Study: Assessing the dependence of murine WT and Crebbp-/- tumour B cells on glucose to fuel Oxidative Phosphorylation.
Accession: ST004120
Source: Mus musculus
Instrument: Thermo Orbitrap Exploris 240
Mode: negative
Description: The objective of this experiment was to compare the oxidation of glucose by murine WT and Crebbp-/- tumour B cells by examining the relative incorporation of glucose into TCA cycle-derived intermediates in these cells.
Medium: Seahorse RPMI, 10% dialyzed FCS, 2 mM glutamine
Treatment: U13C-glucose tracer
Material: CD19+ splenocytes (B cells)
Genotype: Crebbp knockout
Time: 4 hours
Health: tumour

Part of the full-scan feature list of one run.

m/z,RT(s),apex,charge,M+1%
372.126,105,1.1e5,-,-
119.035,105,1.0e5,-,-
358.142,105,4.2e4,-,-
141.019,106,4.4e4,-,-
185.093,106,3.6e4,-,-
218.103,107,2.3e5,-,-
133.051,107,1.1e5,-,-
308.057,107,1.0e5,-,-
181.072,107,5.8e4,-,-
127.015,107,4.6e4,-,-
191.035,107,4.3e4,-,-
135.030,107,3.9e4,-,-
91.040,108,1.8e5,-,-
166.057,108,1.7e5,-,-
527.133,108,6.2e4,-,-
166.060,108,6.2e4,-,-
159.030,108,5.0e4,-,-
74.994,108,4.6e4,-,-
102.028,108,4.6e4,-,-
343.063,108,3.9e4,-,-
738.221,108,3.4e4,-,-
301.023,108,3.3e4,-,-
439.116,108,3.2e4,-,-
181.087,108,3.1e4,-,-
632.256,109,1.9e5,1,27
421.168,109,1.9e5,1,19
100.986,109,1.0e5,-,-
270.102,109,3.9e4,-,-
156.943,109,3.6e4,-,-
355.098,110,3.6e5,1,11
90.971,110,1.3e5,-,-
79.957,110,1.1e5,-,-
125.024,110,6.1e4,-,-
505.151,110,5.9e4,-,-
266.038,110,5.6e4,-,-
313.079,110,3.7e4,-,-
206.047,111,5.7e5,1,8
166.059,111,6.8e4,-,-
240.022,111,6.8e4,-,-
654.239,111,4.6e4,-,-
253.086,111,4.6e4,-,-
610.212,111,4.0e4,-,-
93.019,111,3.6e4,-,-
250.037,112,1.8e5,-,-
118.051,112,1.5e5,-,-
379.138,112,8.8e4,-,-
268.071,112,8.2e4,-,-
172.000,112,3.1e4,-,-
627.240,112,3.0e4,-,-
363.146,113,1.0e5,-,-
349.161,113,6.8e4,-,-
843.344,113,4.5e4,-,-
78.919,113,3.1e4,-,-
172.993,114,3.4e4,-,-
155.071,114,3.1e4,-,-
483.106,115,3.3e4,-,-
149.001,116,5.0e4,-,-
109.030,117,3.0e4,-,-
357.047,118,7.3e4,-,-
181.087,118,3.1e4,-,-
138.020,118,3.1e4,-,-
106.041,119,2.0e5,-,-
290.029,119,9.8e4,-,-
92.022,119,6.5e4,-,-
395.090,119,6.3e4,-,-
179.056,120,7.9e4,-,-
90.042,120,3.9e4,-,-
208.043,120,3.8e4,-,-
212.093,121,3.0e4,-,-
80.917,121,3.0e4,-,-
165.058,122,1.2e5,-,-
122.968,122,5.5e4,-,-
286.010,122,4.7e4,-,-
198.077,122,3.2e4,-,-
226.928,122,3.2e4,-,-
220.062,123,1.0e5,-,-
166.050,124,8.2e4,-,-
357.094,124,5.1e4,-,-
371.072,124,3.2e4,-,-
253.087,124,3.1e4,-,-
312.011,125,9.6e4,-,-
239.023,125,5.1e4,-,-
185.112,125,4.4e4,-,-
168.082,125,4.3e4,-,-
172.958,125,1.5e5,-,-
272.019,125,1.3e5,-,-
89.024,126,3.4e5,-,-
166.051,126,6.0e4,-,-
87.020,126,4.8e4,-,-
222.021,126,3.2e4,-,-
491.991,126,3.0e4,-,-
399.124,127,8.5e4,-,-
167.066,127,5.2e4,-,-
80.012,128,5.7e4,-,-
83.025,129,1.4e5,-,-
91.030,129,8.4e4,-,-
123.056,129,6.9e4,-,-
97.041,129,6.0e4,-,-
82.042,129,5.6e4,-,-
76.988,129,3.5e4,-,-
